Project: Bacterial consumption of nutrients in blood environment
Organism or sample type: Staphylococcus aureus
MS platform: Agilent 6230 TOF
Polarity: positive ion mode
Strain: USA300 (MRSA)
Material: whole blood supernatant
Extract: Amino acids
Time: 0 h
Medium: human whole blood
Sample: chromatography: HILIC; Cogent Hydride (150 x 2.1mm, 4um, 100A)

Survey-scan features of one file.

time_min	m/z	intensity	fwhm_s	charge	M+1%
1.13	369.355	1.4e5	13	1	33
1.13	336.328	9.2e4	9	1	26
1.13	310.314	9.1e4	5	-	-
1.13	133.119	7.9e4	6	-	-
1.14	60.046	4.3e6	5	-	-
1.14	353.230	3.8e5	8	1	23
1.14	228.199	2.3e5	7	-	-
1.14	425.144	1.4e5	6	-	-
1.14	244.194	8.9e4	7	-	-
1.14	183.152	8.2e4	5	-	-
1.14	387.188	7.6e4	5	-	-
1.16	404.211	3.3e5	5	-	-
1.16	584.266	1.9e5	7	-	-
1.18	317.139	3.1e5	6	1	15
1.18	450.326	2.9e5	4	1	30
1.18	593.337	2.3e5	4	1	39
1.18	595.352	1.9e5	6	1	40
1.18	432.313	1.0e5	6	-	-
1.18	415.298	7.1e4	5	-	-
1.18	516.333	7.1e4	4	-	-
1.18	615.317	5.7e4	8	1	41
1.19	339.122	2.2e5	6	-	-
1.19	371.244	8.9e4	7	-	-
1.19	179.099	6.2e4	24	-	-
1.19	617.333	5.5e4	8	1	42
1.19	406.207	5.3e4	9	-	-
1.21	105.043	3.2e6	13	1	5
1.21	122.058	2.9e6	13	-	-
1.21	64.016	1.8e6	14	1	3
1.21	81.031	1.0e6	14	1	4
1.21	139.074	6.3e5	13	1	8
1.21	163.086	5.2e5	15	1	10
1.21	295.291	3.8e5	5	-	-
1.21	146.070	3.6e5	13	-	-
1.21	121.016	1.3e5	17	-	-
1.21	471.110	9.8e4	13	-	-
1.21	415.047	8.6e4	13	1	21
1.21	250.181	8.2e4	6	-	-
1.21	473.111	6.7e4	12	-	-
1.21	329.236	6.7e4	8	-	-
1.23	122.093	1.2e6	17	-	-
1.23	516.248	3.1e5	5	1	42
1.23	297.289	1.3e5	4	-	-
1.23	178.125	1.0e5	12	-	-
1.23	186.062	7.1e4	11	-	-
1.24	792.606	2.3e5	11	1	54
1.24	173.083	7.1e4	11	-	-
1.26	440.134	3.6e5	9	1	20
1.26	418.151	2.6e5	9	1	21
1.26	456.107	1.7e5	8	-	-
1.26	152.071	1.6e5	10	-	-
1.26	371.147	1.5e5	8	-	-
1.26	472.308	1.0e5	8	-	-
1.26	680.481	5.7e4	15	1	49
1.28	79.990	5.6e5	17	1	3
1.28	97.005	3.5e5	17	-	-
1.28	123.062	1.8e5	14	-	-
1.28	138.035	1.6e5	17	-	-
1.28	399.132	6.1e4	11	-	-
1.28	648.282	5.7e4	4	-	-
1.29	287.105	6.7e5	9	1	16
1.29	265.122	4.2e5	9	1	15
1.29	303.079	2.9e5	9	1	14
1.29	123.095	9.1e4	18	-	-
1.29	592.266	5.7e4	5	-	-
1.29	472.154	5.2e4	7	-	-
1.31	467.179	2.4e5	7	1	23
1.31	483.154	1.0e5	7	1	27
1.31	445.198	9.9e4	7	1	23
1.31	394.271	8.3e4	6	-	-
1.31	220.122	6.1e4	16	1	22
1.31	316.137	5.4e4	8	-	-
1.33	366.064	9.8e4	7	1	18
1.33	537.398	9.1e4	17	-	-
1.33	350.091	6.8e4	6	1	18
1.34	192.036	6.8e4	11	-	-
1.36	243.138	1.6e5	7	1	12
1.36	301.180	8.9e4	7	-	-
1.36	284.164	5.9e4	7	-	-
1.38	130.051	2.6e6	7	1	6
1.38	188.094	1.4e6	8	1	10
1.38	171.078	6.2e5	7	-	-
1.38	84.044	1.0e5	8	-	-
1.38	261.124	1.0e5	7	1	15
1.38	190.109	1.0e5	17	1	12
1.38	176.095	5.4e4	9	-	-
1.39	229.120	2.0e5	6	1	12
1.39	270.149	6.2e4	7	-	-
1.44	132.065	9.5e4	14	-	-
1.44	409.189	8.3e4	19	1	26
1.46	282.283	9.9e4	26	1	24
1.48	84.081	7.1e5	27	1	7
1.49	111.117	6.9e5	8	1	9
1.49	129.123	3.9e5	4	-	-
1.49	195.091	2.0e5	6	-	-
1.49	170.155	1.9e5	8	-	-
1.49	69.070	1.0e5	14	-	-
1.49	187.171	9.9e4	13	-	-
1.49	158.155	8.6e4	23	-	-
1.49	181.078	5.7e4	4	-	-
1.51	245.131	9.1e4	16	-	-
1.53	211.147	2.1e5	15	1	16
1.53	440.217	7.1e4	5	1	39
1.53	123.089	6.9e4	4	-	-
1.53	605.145	5.5e4	11	1	23
1.54	428.376	1.1e5	5	-	-
1.54	131.105	8.5e4	28	-	-
1.54	368.429	7.7e4	6	1	32
1.54	411.051	7.5e4	6	1	30
1.54	261.128	7.1e4	6	-	-
1.54	273.171	6.7e4	6	-	-
1.54	478.318	5.4e4	7	-	-
1.56	130.160	1.5e7	14	1	10
1.56	367.242	8.5e5	14	1	26
1.56	171.187	7.8e5	13	1	13
1.56	426.362	4.6e5	6	1	28
1.56	424.347	3.0e5	5	1	27
1.56	188.203	2.7e5	14	1	13
1.56	400.347	2.5e5	5	1	25
1.56	186.223	1.8e5	13	1	14
1.56	328.289	1.3e5	8	1	24
1.56	448.345	8.0e4	6	1	32
1.58	295.291	7.2e5	9	1	19
1.58	89.062	2.2e5	28	-	-
1.58	272.262	6.9e4	12	1	19
1.58	135.105	6.5e4	20	-	-
1.58	549.082	6.5e4	8	1	21
1.58	287.164	6.2e4	5	-	-
1.58	286.278	5.8e4	10	-	-
1.58	202.219	5.7e4	10	-	-
1.58	57.070	5.5e4	21	-	-
1.59	105.089	8.4e5	39	-	-
1.59	75.044	3.6e5	27	-	-
1.59	143.119	2.5e5	27	1	10
1.59	129.102	2.5e5	12	-	-
1.59	133.087	2.4e5	27	-	-
1.59	147.104	1.8e5	28	-	-
1.59	146.117	1.7e5	39	-	-
1.59	121.119	1.4e5	39	-	-
1.59	75.079	1.4e5	19	-	-
1.59	73.065	1.0e5	27	-	-
1.59	162.148	6.3e4	27	-	-
1.59	538.343	5.9e4	16	-	-
1.61	59.050	1.4e7	28	-	-
1.61	117.091	8.0e6	28	-	-
1.61	100.077	2.3e6	28	-	-
1.61	119.107	1.7e6	26	1	12
1.61	102.092	9.1e5	25	1	7
1.61	88.076	7.4e5	27	-	-
1.61	133.119	1.1e5	27	-	-
1.61	83.060	1.0e5	24	-	-
1.61	107.106	9.4e4	26	-	-
1.61	201.093	6.0e4	4	-	-
1.63	160.134	2.5e5	28	-	-
1.63	114.091	1.2e5	12	-	-
1.63	74.060	1.2e5	11	-	-
1.63	148.129	1.0e5	27	-	-
1.63	116.070	7.1e4	29	-	-
1.63	116.105	7.0e4	29	-	-
1.63	132.101	6.9e4	30	-	-
1.63	55.029	5.1e4	27	-	-
1.64	197.131	3.3e5	6	1	12
1.64	383.151	1.9e5	19	-	-
1.64	239.228	1.2e5	9	1	15
1.64	255.173	7.8e4	6	1	23
1.64	238.158	6.1e4	6	-	-
1.64	104.072	5.6e4	7	-	-
1.64	588.457	5.5e4	35	-	-
1.66	75.096	1.1e5	7	-	-
1.66	106.089	9.4e4	40	-	-
1.66	157.027	6.0e4	10	-	-
1.68	60.045	6.6e6	20	-	-
1.68	118.088	2.8e6	22	-	-
1.68	74.096	1.6e6	11	-	-
1.68	101.073	1.1e6	18	-	-
1.68	115.122	9.6e4	11	-	-
1.68	228.135	5.3e4	10	-	-
1.68	482.277	5.2e4	17	1	33
1.73	169.037	2.1e5	7	1	8
1.73	109.075	1.0e5	4	-	-
1.73	227.090	8.5e4	6	-	-
1.74	455.217	2.3e5	4	1	25
1.74	201.090	1.1e5	7	-	-
1.74	409.187	6.6e4	6	1	25
1.74	378.195	6.5e4	6	1	27
1.81	61.030	1.5e7	6	1	2
1.81	367.230	2.1e5	6	1	27
1.81	107.070	1.4e5	6	-	-
1.81	353.214	9.3e4	6	1	25
1.81	177.113	8.6e4	6	-	-
1.81	242.139	6.7e4	5	-	-
1.83	776.345	6.2e4	13	1	47
1.84	119.070	9.6e6	6	1	6
1.84	102.055	2.8e6	6	1	5
1.84	76.066	6.4e5	6	1	4
1.84	171.175	1.3e5	6	-	-
1.84	162.067	1.2e5	6	-	-
1.84	149.082	1.1e5	6	-	-
1.84	228.125	9.6e4	6	-	-
1.84	276.126	8.7e4	6	-	-
1.84	135.066	8.1e4	6	-	-
1.84	484.250	5.6e4	6	-	-
1.86	74.086	8.1e5	6	1	5
1.86	122.045	2.0e5	6	-	-
1.86	409.176	8.3e4	6	-	-
1.86	160.099	8.2e4	6	-	-
1.91	117.091	9.1e5	5	-	-
1.91	484.259	5.6e4	213	-	-
1.93	602.264	8.2e4	9	1	41
1.93	832.349	6.7e4	5	-	-
1.93	378.185	5.9e4	19	-	-
1.94	931.403	3.3e5	8	1	48
1.94	477.195	2.3e5	8	1	26
1.94	493.171	7.5e4	9	-	-
1.94	693.271	7.3e4	7	1	38
1.94	909.419	7.1e4	9	1	49
1.94	657.273	5.5e4	25	1	35
1.96	455.214	6.5e5	5	1	24
1.96	105.035	2.2e5	9	-	-
1.96	433.154	1.0e5	5	1	23
1.96	258.104	8.3e4	7	-	-
1.96	275.119	6.5e4	5	-	-
1.98	76.068	6.4e5	9	1	4
1.98	122.049	2.4e5	9	-	-
1.98	443.177	6.0e4	5	-	-
2.01	496.271	3.6e5	4	1	28
2.01	276.128	1.9e5	7	-	-
2.01	518.254	1.5e5	8	1	30
2.01	328.134	1.1e5	8	1	23
2.01	599.398	7.7e4	9	1	33
2.01	244.086	5.1e4	9	-	-
2.03	61.033	1.3e7	9	1	2
2.03	119.073	8.4e6	9	-	-
2.03	353.116	1.4e5	8	-	-
2.03	397.204	1.2e5	8	1	23
2.03	409.179	9.6e4	9	1	24
2.03	419.184	6.6e4	5	1	25
2.03	537.534	5.7e4	34	-	-
2.04	393.215	7.9e4	8	-	-
2.06	367.233	1.9e5	9	1	27
2.06	353.217	8.7e4	9	-	-
2.08	533.245	8.2e4	7	-	-
2.08	115.114	5.7e4	9	-	-
2.13	266.200	1.7e5	5	-	-
2.13	159.029	1.3e5	5	-	-
2.13	295.069	1.1e5	5	1	17
2.13	175.002	7.3e4	6	-	-
2.13	200.057	5.7e4	5	-	-
2.14	273.087	3.0e6	6	1	14
2.18	269.094	6.6e4	8	1	16
2.19	100.076	2.7e6	8	-	-
2.19	158.120	4.6e5	7	1	11
2.19	141.102	2.8e5	8	1	10
2.19	199.147	1.6e5	5	1	14
2.21	394.151	2.9e5	9	1	22
2.21	160.134	8.7e4	103	-	-
2.23	843.422	1.4e5	19	1	47
2.23	258.112	1.3e5	6	1	14
2.23	328.143	9.5e4	6	1	23
2.24	157.027	2.7e5	12	1	5
2.24	212.106	2.2e5	6	-	-
2.24	98.984	2.1e5	11	-	-
2.24	496.282	2.0e5	7	1	30
2.24	393.226	1.1e5	7	-	-
2.24	348.146	7.3e4	6	-	-
2.24	518.262	6.9e4	7	1	31
2.26	397.213	9.9e4	9	1	24
2.31	159.031	1.3e5	11	1	8
2.33	137.046	4.1e6	18	1	7
2.33	178.074	5.4e5	18	-	-
2.33	195.090	4.8e5	18	1	16
2.33	266.201	1.6e5	10	1	19
2.33	295.070	1.0e5	6	-	-
2.33	197.105	9.2e4	18	-	-
2.33	183.089	9.0e4	19	-	-
2.33	175.003	7.7e4	8	-	-
2.33	179.089	7.6e4	18	-	-
2.33	200.060	6.0e4	11	-	-
2.34	210.137	1.3e5	10	1	15
2.34	261.134	6.0e4	9	-	-
2.38	262.064	1.0e5	7	1	12
2.41	112.999	6.5e4	32	-	-
2.43	153.067	9.6e4	9	1	11
2.43	171.043	6.0e4	33	-	-
2.44	79.021	6.4e5	9	-	-
2.44	120.047	8.5e4	9	-	-
2.46	501.069	8.5e4	8	1	15
2.46	626.083	5.5e4	7	1	19
2.48	126.022	4.3e5	11	1	4
2.48	251.040	3.4e5	10	1	7
2.48	376.055	9.8e4	10	1	11
2.48	773.079	5.1e4	10	1	22
2.51	212.106	1.5e5	8	1	15
2.53	258.112	5.5e4	11	-	-
2.58	88.075	2.2e5	108	-	-
2.58	365.112	8.1e4	9	-	-
2.59	133.092	7.2e4	94	-	-
2.61	129.102	7.8e4	110	-	-
2.63	59.056	4.5e6	180	-	-
2.63	117.092	2.4e6	108	-	-
2.63	119.099	7.3e5	81	-	-
2.63	102.088	3.4e5	96	1	7
2.63	120.102	2.2e5	93	-	-
2.63	84.081	2.0e5	103	-	-
2.63	338.345	1.9e5	102	1	25
2.63	122.092	1.6e5	45	-	-
2.63	75.044	1.1e5	103	-	-
2.63	282.282	9.9e4	101	-	-
2.63	158.155	8.7e4	89	1	13
2.63	143.118	8.4e4	105	1	12
2.63	89.063	6.7e4	108	-	-
2.63	146.116	6.1e4	98	-	-
2.63	147.103	5.9e4	122	-	-
2.64	482.310	5.4e4	9	-	-
2.68	153.067	1.2e5	8	1	9
2.69	79.021	7.6e5	9	-	-
2.69	137.063	1.8e5	9	-	-
2.69	120.048	9.6e4	9	-	-
2.74	773.078	6.3e4	11	1	22
2.76	126.022	4.4e5	13	1	4
2.76	251.040	3.7e5	11	1	7
2.76	167.050	1.9e5	13	1	8
2.76	376.055	1.0e5	11	1	13
2.76	626.083	6.3e4	9	1	21
2.78	378.197	9.8e4	159	-	-
2.78	501.069	9.8e4	9	1	15
2.79	184.066	1.2e5	14	-	-
2.89	365.111	1.5e5	10	1	15
2.91	144.049	8.9e4	13	-	-
2.94	60.045	1.1e7	97	-	-
2.94	118.086	5.0e6	95	-	-
2.94	101.071	1.8e6	103	-	-
2.94	148.098	7.7e4	93	-	-
3.01	123.056	3.5e5	14	-	-
3.01	482.318	8.6e4	6	-	-
3.01	502.296	8.1e4	12	1	31
3.01	164.085	6.0e4	15	-	-
3.03	185.131	1.1e5	10	1	13
3.04	258.221	1.4e5	10	-	-
3.04	314.288	6.3e4	10	1	21
3.08	106.086	1.2e5	106	-	-
3.08	480.312	1.0e5	11	1	26
3.08	547.252	8.2e4	15	1	30
3.08	525.271	7.3e4	15	-	-
3.14	478.296	1.7e5	11	1	28
3.19	454.297	7.1e4	12	1	25
3.36	258.221	1.6e5	10	1	16
3.36	314.288	5.2e4	10	1	21
3.38	185.132	1.1e5	10	1	13
3.38	207.113	6.4e4	10	-	-
3.51	267.081	9.5e4	10	1	13
3.51	245.099	7.5e4	10	-	-
3.51	318.190	5.3e4	12	-	-
3.68	383.151	2.9e5	176	1	24
3.68	443.339	5.1e4	158	-	-
3.69	124.086	8.0e4	108	-	-
3.76	121.051	1.0e6	416	-	-
3.76	162.079	1.6e5	193	-	-
3.76	353.225	9.1e4	197	-	-
3.78	194.120	6.0e4	137	-	-
3.79	171.187	1.7e5	148	-	-
3.81	173.080	8.8e4	92	-	-
3.81	188.203	5.7e4	149	-	-
3.83	399.310	5.7e4	132	-	-
3.83	57.020	5.5e4	185	-	-
3.86	179.096	6.5e4	171	-	-
3.89	267.081	1.3e5	13	1	12
3.89	245.099	7.3e4	12	-	-
3.98	847.552	7.5e4	13	1	46
3.99	130.159	3.2e6	150	1	10
3.99	527.163	8.3e4	14	1	20
4.03	368.246	6.3e4	166	1	20
4.04	123.062	1.4e5	96	-	-
4.09	180.101	1.8e5	97	-	-
4.13	76.076	1.6e6	135	-	-
4.13	367.242	2.3e5	163	-	-
4.16	105.042	2.5e6	95	1	5
4.16	122.058	2.2e6	96	-	-
4.16	64.016	1.4e6	96	-	-
4.16	81.031	8.1e5	95	1	4
4.16	139.074	4.8e5	95	-	-
4.16	163.086	4.1e5	97	1	9
4.16	146.070	2.8e5	94	-	-
4.18	77.078	6.9e4	144	-	-
4.21	75.099	2.9e5	120	-	-
4.24	806.568	1.8e5	43	1	49
4.26	74.097	5.7e6	118	-	-
4.28	115.123	3.5e5	118	-	-
4.29	475.329	1.5e5	11	-	-
4.31	808.584	1.1e5	35	1	47
4.31	453.347	5.6e4	11	1	35
4.36	782.571	6.9e5	31	1	47
4.41	804.552	2.0e5	32	1	53
4.41	820.528	5.2e4	33	1	50
4.43	657.325	3.7e5	27	-	-
4.43	527.163	5.7e4	14	1	23
4.46	756.555	7.6e4	30	1	46
4.48	658.327	1.3e5	29	1	25
4.49	784.584	2.7e5	34	1	42
4.59	475.329	1.6e5	11	1	33
